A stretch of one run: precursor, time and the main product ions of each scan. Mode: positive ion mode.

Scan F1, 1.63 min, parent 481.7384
| m/z | rel. int. |
|---|---|
| 210.079 | 100 |
| 211.082 | 11 |
| 86.060 | 7 |
| 110.071 | 5 |
| 105.102 | 5 |
| 88.076 | 4 |

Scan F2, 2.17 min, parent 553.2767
| m/z | rel. int. |
|---|---|
| 291.145 | 100 |
| 292.148 | 14 |
| 245.113 | 12 |
| 70.065 | 3 |
| 120.081 | 3 |
| 136.076 | 2 |
| 123.066 | 2 |
| 326.206 | 2 |
| 230.115 | 1 |
| 261.098 | 1 |
| 293.148 | 1 |
| 229.154 | 1 |
| 275.113 | 1 |

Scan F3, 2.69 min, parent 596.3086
| m/z | rel. int. |
|---|---|
| 215.139 | 100 |
| 455.214 | 36 |
| 216.142 | 11 |
| 70.065 | 11 |
| 456.217 | 8 |
| 465.231 | 7 |
| 334.209 | 6 |
| 247.177 | 5 |
| 385.246 | 5 |
| 86.060 | 4 |
| 155.082 | 4 |
| 131.082 | 4 |
| 169.133 | 4 |
| 230.114 | 3 |
| 314.172 | 3 |
| 72.081 | 3 |
| 217.119 | 3 |
| 89.108 | 2 |
| 272.160 | 2 |
| 338.136 | 2 |
| 113.071 | 2 |
| 386.249 | 2 |
| 369.207 | 2 |
| 241.080 | 2 |
| 268.165 | 1 |

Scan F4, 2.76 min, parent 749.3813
| m/z | rel. int. |
|---|---|
| 737.404 | 100 |
| 244.166 | 47 |
| 738.407 | 38 |
| 749.373 | 22 |
| 488.287 | 13 |
| 261.091 | 8 |
| 217.134 | 7 |
| 739.408 | 7 |
| 245.169 | 7 |
| 334.208 | 7 |
| 247.176 | 7 |
| 226.157 | 6 |
| 465.231 | 6 |
| 358.143 | 5 |
| 245.129 | 5 |
| 233.096 | 5 |

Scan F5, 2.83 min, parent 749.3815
| m/z | rel. int. |
|---|---|
| 737.402 | 100 |
| 244.165 | 62 |
| 738.404 | 36 |
| 217.134 | 15 |
| 261.091 | 14 |
| 488.286 | 13 |
| 245.129 | 10 |
| 739.409 | 9 |
| 245.169 | 8 |
| 334.209 | 8 |
| 465.231 | 7 |
| 226.154 | 7 |
| 247.177 | 7 |
| 358.144 | 6 |
| 70.065 | 6 |
| 233.095 | 5 |

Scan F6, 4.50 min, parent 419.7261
| m/z | rel. int. |
|---|---|
| 230.114 | 100 |
| 70.065 | 49 |
| 155.082 | 28 |
| 365.219 | 17 |
| 217.134 | 17 |
| 183.149 | 12 |
| 231.117 | 12 |
| 245.129 | 10 |
| 213.087 | 10 |
| 337.224 | 9 |
| 127.087 | 6 |
| 133.061 | 5 |
| 252.134 | 5 |
| 240.171 | 4 |
| 120.081 | 4 |
| 399.204 | 4 |
| 86.096 | 3 |
| 366.222 | 3 |
| 218.137 | 2 |
| 71.068 | 2 |
| 156.085 | 2 |
| 338.227 | 2 |
| 138.128 | 2 |
| 246.133 | 2 |
| 302.150 | 2 |
| 184.153 | 2 |
| 232.119 | 1 |
| 353.702 | 1 |

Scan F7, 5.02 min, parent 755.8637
| m/z | rel. int. |
|---|---|
| 344.182 | 100 |
| 227.103 | 21 |
| 588.304 | 16 |
| 217.134 | 14 |
| 245.129 | 13 |
| 268.166 | 12 |
| 345.185 | 6 |
| 70.065 | 6 |
| 491.251 | 5 |
| 755.863 | 5 |
| 387.240 | 4 |
| 199.108 | 4 |
| 247.129 | 3 |
| 471.225 | 3 |
| 326.171 | 3 |
| 415.235 | 3 |
| 215.139 | 2 |
| 229.119 | 2 |
| 316.166 | 2 |
| 171.113 | 2 |
| 217.082 | 2 |
| 659.342 | 2 |
| 589.307 | 2 |
| 156.077 | 1 |
| 273.160 | 1 |
| 342.182 | 1 |
| 346.187 | 1 |
| 653.362 | 1 |

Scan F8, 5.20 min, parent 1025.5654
| m/z | rel. int. |
|---|---|
| 1025.568 | 100 |
| 583.325 | 45 |
| 827.431 | 37 |
| 455.266 | 20 |
| 828.434 | 17 |
| 584.327 | 14 |
| 342.181 | 14 |
| 781.461 | 10 |
| 682.394 | 9 |
| 245.114 | 9 |
| 486.271 | 6 |
| 555.331 | 6 |
| 472.292 | 6 |
| 355.162 | 5 |
| 456.269 | 5 |
| 427.271 | 5 |
| 782.466 | 4 |
| 829.438 | 4 |
| 554.336 | 4 |
| 653.404 | 4 |
| 199.144 | 3 |
| 683.397 | 3 |
| 654.402 | 3 |
| 356.148 | 3 |
| 585.332 | 3 |
| 373.172 | 3 |
| 343.185 | 3 |
| 197.129 | 3 |

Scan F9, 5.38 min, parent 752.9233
| m/z | rel. int. |
|---|---|
| 215.139 | 100 |
| 653.361 | 62 |
| 752.921 | 42 |
| 360.192 | 33 |
| 340.162 | 31 |
| 654.364 | 21 |
| 453.246 | 19 |
| 226.119 | 17 |
| 316.187 | 12 |
| 216.143 | 12 |
| 70.065 | 11 |
| 296.197 | 11 |
| 425.250 | 8 |
| 638.352 | 8 |
| 230.114 | 7 |
| 545.294 | 6 |
| 409.244 | 5 |
| 537.305 | 5 |
| 173.129 | 5 |
| 341.165 | 5 |
| 263.139 | 5 |
| 197.128 | 5 |
| 540.278 | 5 |
| 395.264 | 4 |
| 454.250 | 4 |
| 357.190 | 4 |
| 655.368 | 4 |
| 308.198 | 4 |

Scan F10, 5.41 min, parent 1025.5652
| m/z | rel. int. |
|---|---|
| 1025.568 | 100 |
| 583.324 | 47 |
| 827.431 | 37 |
| 455.266 | 18 |
| 828.434 | 16 |
| 584.327 | 15 |
| 342.181 | 13 |
| 682.393 | 12 |
| 781.462 | 9 |
| 245.114 | 8 |
| 486.271 | 7 |
| 555.332 | 6 |
| 472.292 | 6 |
| 554.334 | 5 |
| 456.269 | 5 |
| 355.161 | 5 |
| 683.397 | 4 |
| 427.270 | 4 |
| 829.437 | 4 |
| 782.465 | 4 |
| 653.403 | 4 |
| 654.401 | 4 |
| 585.332 | 3 |
| 197.128 | 3 |
| 70.065 | 3 |
| 199.144 | 3 |
| 344.182 | 3 |
| 373.172 | 3 |

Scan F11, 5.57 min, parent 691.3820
| m/z | rel. int. |
|---|---|
| 244.130 | 100 |
| 691.381 | 55 |
| 229.155 | 20 |
| 70.065 | 19 |
| 147.077 | 18 |
| 245.131 | 18 |
| 217.134 | 12 |
| 226.156 | 12 |
| 233.096 | 9 |
| 227.103 | 7 |
| 261.091 | 6 |
| 215.139 | 5 |
| 185.092 | 5 |
| 561.340 | 4 |
| 230.158 | 4 |
| 167.082 | 4 |
| 561.842 | 3 |
| 246.132 | 3 |
| 682.375 | 3 |
| 86.097 | 3 |
| 130.050 | 3 |
| 183.150 | 3 |
| 213.125 | 2 |
| 440.251 | 2 |
| 688.836 | 2 |
| 318.146 | 2 |
| 437.220 | 2 |
| 634.430 | 2 |

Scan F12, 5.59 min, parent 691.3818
| m/z | rel. int. |
|---|---|
| 244.129 | 100 |
| 691.380 | 55 |
| 147.077 | 19 |
| 245.131 | 18 |
| 70.065 | 15 |
| 217.134 | 13 |
| 229.155 | 13 |
| 226.155 | 11 |
| 233.096 | 9 |
| 185.092 | 7 |
| 261.091 | 5 |
| 227.103 | 5 |
| 561.341 | 5 |
| 688.839 | 4 |
| 167.081 | 4 |
| 230.158 | 4 |
| 440.250 | 3 |
| 215.139 | 3 |
| 561.842 | 3 |
| 130.050 | 3 |
| 682.374 | 3 |
| 246.132 | 3 |
| 634.432 | 2 |
| 441.253 | 2 |
| 325.223 | 2 |
| 438.308 | 2 |
| 689.342 | 2 |
| 682.877 | 2 |

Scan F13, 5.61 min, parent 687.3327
| m/z | rel. int. |
|---|---|
| 229.155 | 100 |
| 687.332 | 39 |
| 440.251 | 33 |
| 70.065 | 23 |
| 217.082 | 20 |
| 212.103 | 17 |
| 230.158 | 13 |
| 244.129 | 13 |
| 288.119 | 11 |
| 534.221 | 10 |
| 441.254 | 8 |
| 167.082 | 7 |
| 309.146 | 7 |
| 678.822 | 6 |
| 189.087 | 5 |
| 619.273 | 5 |
| 185.092 | 4 |
| 343.198 | 4 |
| 184.108 | 4 |
| 86.097 | 4 |
| 314.150 | 3 |
| 183.149 | 3 |
| 110.071 | 3 |
| 679.324 | 3 |
| 516.210 | 3 |
| 678.326 | 3 |
| 195.076 | 3 |
| 535.223 | 3 |

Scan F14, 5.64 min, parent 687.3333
| m/z | rel. int. |
|---|---|
| 229.155 | 100 |
| 687.333 | 38 |
| 440.251 | 33 |
| 70.065 | 24 |
| 217.082 | 21 |
| 212.103 | 17 |
| 230.158 | 12 |
| 288.119 | 12 |
| 244.130 | 11 |
| 534.221 | 11 |
| 167.082 | 8 |
| 441.254 | 8 |
| 309.146 | 6 |
| 678.823 | 5 |
| 619.274 | 5 |
| 189.087 | 5 |
| 185.092 | 5 |
| 343.198 | 4 |
| 86.097 | 4 |
| 184.108 | 4 |
| 183.149 | 3 |
| 679.322 | 3 |
| 535.225 | 3 |
| 314.151 | 3 |
| 472.206 | 3 |
| 516.210 | 3 |
| 195.077 | 3 |
| 678.328 | 3 |

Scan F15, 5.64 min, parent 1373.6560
| m/z | rel. int. |
|---|---|
| 1373.660 | 100 |
| 440.252 | 14 |
| 934.416 | 10 |
| 935.419 | 5 |
| 441.254 | 3 |
| 553.335 | 2 |
| 1145.514 | 1 |
| 936.421 | 1 |
| 229.156 | 1 |
| 916.408 | 1 |
| 755.399 | 1 |
| 1146.515 | 1 |
| 821.331 | 1 |
| 554.340 | 1 |
| 1086.541 | 1 |
| 906.417 | 1 |
| 668.367 | 1 |

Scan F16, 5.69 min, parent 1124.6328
| m/z | rel. int. |
|---|---|
| 1124.636 | 100 |
| 926.498 | 37 |
| 583.325 | 35 |
| 927.501 | 19 |
| 781.461 | 16 |
| 455.266 | 13 |
| 344.182 | 12 |
| 584.328 | 11 |
| 342.182 | 10 |
| 472.241 | 7 |
| 782.464 | 6 |
| 454.230 | 5 |
| 928.504 | 5 |
| 653.402 | 4 |
| 472.293 | 4 |
| 682.394 | 4 |
| 555.331 | 3 |
| 456.269 | 3 |
| 486.272 | 3 |
| 427.271 | 3 |
| 585.331 | 2 |
| 199.145 | 2 |
| 296.197 | 2 |
| 343.186 | 2 |
| 455.217 | 2 |
| 654.406 | 2 |
| 341.182 | 2 |
| 229.118 | 2 |

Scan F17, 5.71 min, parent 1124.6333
| m/z | rel. int. |
|---|---|
| 1124.636 | 100 |
| 926.499 | 41 |
| 583.325 | 39 |
| 927.501 | 21 |
| 781.462 | 18 |
| 455.265 | 13 |
| 584.329 | 12 |
| 344.182 | 11 |
| 342.181 | 10 |
| 782.465 | 8 |
| 472.241 | 7 |
| 928.505 | 6 |
| 653.404 | 5 |
| 454.230 | 5 |
| 682.395 | 4 |
| 472.292 | 4 |
| 555.332 | 4 |
| 456.269 | 3 |
| 486.272 | 3 |
| 585.330 | 3 |
| 199.144 | 2 |
| 654.406 | 2 |
| 427.270 | 2 |
| 455.221 | 2 |
| 296.198 | 2 |
| 343.185 | 2 |
| 554.335 | 2 |
| 783.468 | 2 |

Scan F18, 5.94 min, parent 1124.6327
| m/z | rel. int. |
|---|---|
| 1124.636 | 100 |
| 926.500 | 50 |
| 583.324 | 47 |
| 781.462 | 27 |
| 927.502 | 25 |
| 584.327 | 16 |
| 782.465 | 12 |
| 455.265 | 12 |
| 344.181 | 10 |
| 342.181 | 9 |
| 653.403 | 8 |
| 928.505 | 7 |
| 472.240 | 7 |
| 682.393 | 6 |
| 454.229 | 5 |
| 555.330 | 4 |
| 585.330 | 4 |
| 472.291 | 4 |
| 654.405 | 3 |
| 456.269 | 3 |
| 486.272 | 3 |
| 783.468 | 3 |
| 683.396 | 2 |
| 199.144 | 2 |
| 554.334 | 2 |
| 455.219 | 2 |
| 753.468 | 2 |
| 427.270 | 2 |

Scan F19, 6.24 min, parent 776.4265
| m/z | rel. int. |
|---|---|
| 245.114 | 100 |
| 725.421 | 29 |
| 776.425 | 24 |
| 230.115 | 16 |
| 583.326 | 14 |
| 246.118 | 13 |
| 296.198 | 12 |
| 726.424 | 11 |
| 331.163 | 10 |
| 70.065 | 9 |
| 455.266 | 6 |
| 197.129 | 6 |
| 395.267 | 5 |
| 342.184 | 5 |
| 626.354 | 5 |
| 584.330 | 5 |
| 355.163 | 5 |
| 397.248 | 4 |
| 86.097 | 3 |
| 707.410 | 3 |
| 373.173 | 3 |
| 169.135 | 3 |
| 101.072 | 3 |
| 148.060 | 3 |
| 430.231 | 3 |
| 496.314 | 3 |
| 298.178 | 3 |
| 356.150 | 3 |

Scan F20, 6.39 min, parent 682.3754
| m/z | rel. int. |
|---|---|
| 244.130 | 100 |
| 682.376 | 25 |
| 147.077 | 15 |
| 70.065 | 15 |
| 245.132 | 14 |
| 226.156 | 13 |
| 229.156 | 7 |
| 217.134 | 6 |
| 227.104 | 6 |
| 561.339 | 5 |
| 440.252 | 5 |
| 230.114 | 4 |
| 211.146 | 3 |
| 86.097 | 3 |
| 340.135 | 3 |
| 215.139 | 3 |
| 116.071 | 2 |
| 130.050 | 2 |

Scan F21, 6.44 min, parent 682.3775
| m/z | rel. int. |
|---|---|
| 244.130 | 100 |
| 682.375 | 26 |
| 147.077 | 15 |
| 70.065 | 15 |
| 245.133 | 13 |
| 226.156 | 12 |
| 217.134 | 5 |
| 227.103 | 5 |
| 561.339 | 4 |
| 229.155 | 4 |
| 440.250 | 4 |
| 86.097 | 3 |
| 130.050 | 3 |
| 561.840 | 3 |
| 340.134 | 3 |
| 246.133 | 2 |
| 230.115 | 2 |
| 84.081 | 2 |

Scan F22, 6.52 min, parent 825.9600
| m/z | rel. int. |
|---|---|
| 344.182 | 100 |
| 825.960 | 89 |
| 725.420 | 61 |
| 227.103 | 35 |
| 230.114 | 30 |
| 726.422 | 24 |
| 583.325 | 23 |
| 296.198 | 20 |
| 331.162 | 18 |
| 345.186 | 18 |
| 199.108 | 14 |
| 229.119 | 12 |
| 395.265 | 11 |
| 197.128 | 10 |
| 626.353 | 10 |
| 455.264 | 9 |
| 584.326 | 8 |
| 342.182 | 8 |
| 247.129 | 8 |
| 70.065 | 8 |
| 707.409 | 7 |
| 397.245 | 6 |
| 229.156 | 6 |
| 430.229 | 6 |
| 298.179 | 5 |
| 472.240 | 5 |
| 326.172 | 5 |
| 244.130 | 5 |

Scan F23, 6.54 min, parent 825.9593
| m/z | rel. int. |
|---|---|
| 344.183 | 100 |
| 825.959 | 88 |
| 725.420 | 63 |
| 227.104 | 38 |
| 230.115 | 29 |
| 726.423 | 25 |
| 583.325 | 22 |
| 296.197 | 17 |
| 331.162 | 17 |
| 345.186 | 15 |
| 199.108 | 15 |
| 626.353 | 11 |
| 395.266 | 11 |
| 197.129 | 9 |
| 455.266 | 8 |
| 584.330 | 8 |
| 229.118 | 8 |
| 70.065 | 8 |
| 247.130 | 7 |
| 397.245 | 7 |
| 342.182 | 7 |
| 707.411 | 6 |
| 727.427 | 6 |
| 430.231 | 6 |
| 298.178 | 5 |
| 169.134 | 5 |
| 86.096 | 5 |
| 527.282 | 4 |

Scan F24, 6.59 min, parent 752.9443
| m/z | rel. int. |
|---|---|
| 360.193 | 100 |
| 263.140 | 27 |
| 361.196 | 22 |
| 752.942 | 15 |
| 70.065 | 8 |
| 264.142 | 4 |
| 211.145 | 4 |
| 72.081 | 3 |
| 183.150 | 3 |
| 459.259 | 3 |
| 229.156 | 3 |
| 751.435 | 3 |
| 362.200 | 3 |
| 230.115 | 2 |
| 126.055 | 2 |
| 215.139 | 2 |
| 195.114 | 2 |
| 197.129 | 2 |
| 245.114 | 2 |
| 86.096 | 2 |
| 326.209 | 2 |
| 169.134 | 2 |
| 638.352 | 1 |

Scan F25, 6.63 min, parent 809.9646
| m/z | rel. int. |
|---|---|
| 360.192 | 100 |
| 263.140 | 22 |
| 361.196 | 21 |
| 809.962 | 19 |
| 229.155 | 7 |
| 215.139 | 6 |
| 383.231 | 5 |
| 70.065 | 4 |
| 200.140 | 4 |
| 459.262 | 4 |
| 264.143 | 4 |
| 362.198 | 3 |
| 228.136 | 3 |
| 638.351 | 2 |
| 195.114 | 2 |
| 308.198 | 2 |
| 217.134 | 2 |
| 197.130 | 2 |
| 72.080 | 2 |
| 245.128 | 2 |
| 233.095 | 2 |
| 126.056 | 2 |
| 409.246 | 1 |
| 244.131 | 1 |
| 230.114 | 1 |
| 316.187 | 1 |
| 325.190 | 1 |
| 286.177 | 1 |

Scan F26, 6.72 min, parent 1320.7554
| m/z | rel. int. |
|---|---|
| 1320.757 | 100 |
| 926.497 | 19 |
| 927.503 | 7 |
| 977.582 | 7 |
| 583.327 | 5 |
| 978.586 | 4 |
| 395.268 | 3 |
| 296.198 | 3 |
| 492.319 | 3 |
| 455.265 | 2 |

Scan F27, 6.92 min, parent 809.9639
| m/z | rel. int. |
|---|---|
| 360.193 | 100 |
| 361.196 | 22 |
| 263.139 | 19 |
| 809.964 | 17 |
| 807.950 | 12 |
| 807.448 | 11 |
| 808.450 | 8 |
| 186.124 | 5 |
| 229.156 | 5 |
| 70.065 | 5 |
| 459.261 | 4 |
| 211.145 | 4 |
| 200.140 | 4 |
| 228.134 | 4 |
| 245.114 | 4 |
| 264.143 | 3 |
| 195.113 | 3 |
| 116.071 | 2 |

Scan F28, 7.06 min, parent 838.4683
| m/z | rel. int. |
|---|---|
| 245.114 | 100 |
| 838.467 | 41 |
| 653.362 | 11 |
| 246.117 | 10 |
| 583.325 | 10 |
| 342.181 | 7 |
| 340.163 | 7 |
| 827.430 | 7 |
| 70.065 | 6 |
| 455.267 | 5 |
| 453.247 | 5 |
| 654.367 | 4 |
| 197.130 | 4 |
| 226.119 | 4 |
| 584.326 | 4 |
| 296.198 | 4 |
| 86.097 | 4 |
| 821.422 | 4 |
| 101.070 | 3 |
| 84.044 | 3 |
| 472.293 | 3 |
| 230.114 | 2 |
| 832.464 | 2 |
| 229.155 | 2 |
| 427.268 | 2 |
| 247.120 | 2 |
| 355.160 | 2 |

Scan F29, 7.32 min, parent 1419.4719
| m/z | rel. int. |
|---|---|
| 344.182 | 100 |
| 1036.599 | 66 |
| 1036.097 | 52 |
| 1093.618 | 51 |
| 1093.119 | 44 |
| 1037.098 | 40 |
| 1094.122 | 39 |
| 926.499 | 21 |
| 1037.600 | 21 |
| 1094.623 | 16 |
| 345.185 | 15 |
| 927.500 | 10 |
| 1095.123 | 9 |
| 1145.691 | 8 |
| 1259.733 | 8 |
| 472.242 | 8 |
| 583.324 | 7 |
| 227.103 | 6 |
| 1038.103 | 5 |

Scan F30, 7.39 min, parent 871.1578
| m/z | rel. int. |
|---|---|
| 344.182 | 100 |
| 871.157 | 93 |
| 227.103 | 32 |
| 653.364 | 18 |
| 583.327 | 17 |
| 345.186 | 17 |
| 453.247 | 11 |
| 199.108 | 9 |
| 70.065 | 9 |
| 342.181 | 9 |
| 843.485 | 9 |
| 842.985 | 9 |
| 340.162 | 9 |
| 455.268 | 8 |
| 229.118 | 8 |
| 226.119 | 7 |
| 584.328 | 6 |
| 296.198 | 6 |
| 654.367 | 6 |
| 638.352 | 5 |
| 245.115 | 5 |
| 86.097 | 5 |
| 326.173 | 5 |
| 247.129 | 5 |
| 197.128 | 5 |
| 843.988 | 4 |
| 228.107 | 4 |
| 865.151 | 3 |

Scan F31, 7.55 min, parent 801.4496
| m/z | rel. int. |
|---|---|
| 360.193 | 100 |
| 263.140 | 26 |
| 361.196 | 21 |
| 344.182 | 17 |
| 801.451 | 15 |
| 696.399 | 12 |
| 70.065 | 11 |
| 696.902 | 10 |
| 229.155 | 6 |
| 227.103 | 6 |
| 86.096 | 4 |
| 72.081 | 4 |
| 264.142 | 4 |

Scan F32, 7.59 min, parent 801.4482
| m/z | rel. int. |
|---|---|
| 360.193 | 100 |
| 344.183 | 32 |
| 263.140 | 24 |
| 801.452 | 20 |
| 361.196 | 19 |
| 799.455 | 14 |
| 70.065 | 14 |
| 227.103 | 13 |
| 671.414 | 13 |
| 229.155 | 11 |
| 696.398 | 11 |
| 310.213 | 10 |
| 696.898 | 9 |
| 211.145 | 8 |
| 183.150 | 6 |
| 264.144 | 6 |
| 195.114 | 5 |

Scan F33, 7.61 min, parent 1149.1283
| m/z | rel. int. |
|---|---|
| 344.182 | 100 |
| 1149.134 | 97 |
| 926.498 | 19 |
| 583.325 | 15 |
| 345.185 | 14 |
| 227.103 | 9 |
| 927.501 | 9 |
| 472.243 | 5 |
| 247.129 | 4 |
| 436.220 | 4 |
| 308.198 | 3 |

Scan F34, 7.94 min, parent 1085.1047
| m/z | rel. int. |
|---|---|
| 344.182 | 100 |
| 1085.104 | 79 |
| 926.499 | 36 |
| 227.103 | 30 |
| 583.325 | 21 |
| 980.054 | 17 |
| 927.501 | 17 |
| 345.185 | 16 |
| 409.244 | 15 |
| 979.552 | 14 |
| 199.108 | 13 |
| 980.556 | 12 |
| 229.118 | 11 |
| 1032.607 | 11 |
| 638.352 | 11 |
| 342.181 | 10 |
| 247.129 | 8 |
| 472.241 | 8 |
| 455.267 | 8 |
| 308.196 | 7 |
| 639.355 | 6 |
| 1033.611 | 6 |
| 308.163 | 6 |
| 537.305 | 6 |
| 928.501 | 6 |
| 70.065 | 5 |
| 584.328 | 5 |
| 1083.552 | 5 |

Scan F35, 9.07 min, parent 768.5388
| m/z | rel. int. |
|---|---|
| 376.260 | 100 |
| 398.241 | 53 |
| 393.286 | 40 |
| 377.263 | 22 |
| 394.288 | 10 |
| 378.267 | 3 |
| 582.859 | 3 |
| 583.359 | 3 |
| 395.231 | 2 |

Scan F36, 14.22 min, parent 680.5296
| m/z | rel. int. |
|---|---|
| 353.266 | 100 |
| 350.258 | 43 |
| 115.086 | 33 |
| 515.395 | 23 |
| 350.760 | 19 |
| 354.269 | 18 |
| 515.896 | 13 |
| 351.301 | 11 |
| 369.311 | 10 |
| 231.143 | 9 |
| 352.285 | 7 |
| 516.398 | 5 |
| 351.259 | 5 |
| 116.070 | 4 |
| 70.065 | 3 |
| 333.290 | 3 |
| 133.096 | 3 |
| 159.076 | 2 |
| 370.315 | 2 |
| 237.221 | 2 |
| 387.242 | 2 |
| 116.089 | 2 |
| 240.148 | 1 |

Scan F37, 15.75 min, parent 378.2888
| m/z | rel. int. |
|---|---|
| 378.287 | 100 |
| 341.305 | 49 |
| 267.267 | 36 |
| 131.001 | 33 |
| 95.086 | 25 |
| 323.224 | 23 |
| 112.028 | 19 |

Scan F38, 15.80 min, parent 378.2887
| m/z | rel. int. |
|---|---|
| 378.289 | 100 |
| 341.305 | 47 |
| 267.268 | 41 |
| 131.002 | 31 |
| 95.085 | 21 |
| 323.227 | 20 |
| 85.101 | 20 |

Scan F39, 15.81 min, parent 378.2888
| m/z | rel. int. |
|---|---|
| 378.288 | 100 |
| 341.306 | 44 |
| 376.259 | 35 |
| 323.225 | 26 |
| 131.002 | 22 |
| 112.028 | 20 |

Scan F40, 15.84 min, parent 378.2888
| m/z | rel. int. |
|---|---|
| 378.288 | 100 |
| 341.304 | 43 |
| 131.001 | 39 |
| 267.268 | 32 |
| 95.085 | 25 |

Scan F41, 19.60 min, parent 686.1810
| m/z | rel. int. |
|---|---|
| 223.064 | 100 |
| 281.052 | 76 |
| 355.070 | 72 |
| 371.101 | 65 |
| 299.062 | 52 |
| 225.043 | 40 |
| 207.033 | 40 |
| 297.083 | 28 |
| 686.182 | 28 |
| 73.046 | 27 |
| 372.102 | 25 |
| 266.999 | 24 |
| 356.072 | 23 |
| 285.010 | 20 |
| 224.065 | 19 |
| 373.093 | 17 |
| 282.052 | 17 |
| 341.017 | 14 |
| 300.064 | 14 |
| 359.029 | 13 |
| 429.088 | 12 |
| 357.069 | 11 |
| 298.083 | 8 |
| 208.034 | 6 |
| 301.059 | 6 |
| 149.045 | 5 |

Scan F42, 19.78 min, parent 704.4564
| m/z | rel. int. |
|---|---|
| 704.456 | 100 |
| 563.503 | 7 |

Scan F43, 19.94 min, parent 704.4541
| m/z | rel. int. |
|---|---|
| 704.457 | 100 |
| 563.504 | 10 |

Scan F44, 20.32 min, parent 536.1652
| m/z | rel. int. |
|---|---|
| 281.051 | 100 |
| 299.062 | 68 |
| 147.065 | 57 |
| 149.044 | 42 |
| 73.046 | 37 |
| 282.052 | 24 |
| 503.104 | 22 |
| 300.061 | 15 |
| 221.084 | 15 |
| 326.967 | 14 |
| 519.137 | 14 |
| 536.166 | 14 |
| 344.977 | 11 |
| 283.047 | 11 |
| 504.105 | 8 |
| 225.044 | 8 |
| 207.032 | 8 |
| 415.037 | 8 |
| 301.059 | 7 |
| 148.065 | 7 |
| 520.138 | 7 |
| 341.018 | 7 |
| 505.105 | 7 |
| 223.064 | 6 |
| 239.095 | 5 |
| 150.045 | 5 |
| 167.056 | 5 |
| 265.021 | 4 |

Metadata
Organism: Burkholderia
Instrument: impact
Extract: solid-phase extraction
Time: 24 h
Medium: LB
Study: Burkholderia trimethoprim LB
MassIVE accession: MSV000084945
